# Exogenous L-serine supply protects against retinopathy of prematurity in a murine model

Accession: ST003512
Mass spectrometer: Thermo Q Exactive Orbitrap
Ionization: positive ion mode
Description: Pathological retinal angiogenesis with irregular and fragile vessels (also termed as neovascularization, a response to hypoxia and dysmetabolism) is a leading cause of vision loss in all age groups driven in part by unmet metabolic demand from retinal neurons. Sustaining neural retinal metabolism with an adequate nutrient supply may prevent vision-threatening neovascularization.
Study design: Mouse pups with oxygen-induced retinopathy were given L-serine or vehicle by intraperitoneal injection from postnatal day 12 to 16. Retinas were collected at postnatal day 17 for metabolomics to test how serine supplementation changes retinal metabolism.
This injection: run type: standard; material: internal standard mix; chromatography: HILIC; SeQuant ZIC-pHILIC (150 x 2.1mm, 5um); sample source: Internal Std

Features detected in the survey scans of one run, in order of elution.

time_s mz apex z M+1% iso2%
705 106.103 9.2e3 - - -
705 160.108 7.6e3 - - -
705 420.318 7.5e3 - - -
705 274.893 7.0e3 - - -
705 178.992 6.8e3 - - -
706 89.108 2.9e4 - - -
706 137.984 1.0e4 - - -
706 299.963 8.8e3 - - -
706 388.341 7.9e3 - - -
706 184.108 6.4e3 - - -
707 156.102 7.2e3 - - -
707 124.112 7.1e3 - - -
707 366.108 6.9e3 - - -
709 134.117 7.8e3 - - -
709 294.972 7.0e3 - - -
709 164.128 6.2e3 - - -
710 105.954 5.6e4 - - -
710 162.112 4.9e4 - - -
710 78.956 1.2e4 - - -
710 146.165 1.2e4 - - -
710 241.031 1.0e4 - - -
710 159.112 8.2e3 - - -
710 253.008 7.8e3 - - -
710 751.564 6.4e3 - - -
710 288.275 6.3e3 - - -
710 179.977 6.2e3 - - -
712 242.972 1.7e4 - - -
712 126.128 1.6e4 - - -
712 184.112 1.1e4 - - -
712 275.927 1.1e4 - - -
712 162.929 1.1e4 - - -
712 74.109 9.2e3 - - -
712 202.921 8.3e3 - - -
712 277.982 8.1e3 - - -
712 159.047 7.9e3 - - -
712 176.091 6.7e3 - - -
712 285.007 6.6e3 - - -
712 257.954 6.4e3 - - -
713 145.014 3.3e4 - - -
713 245.023 3.1e4 - - -
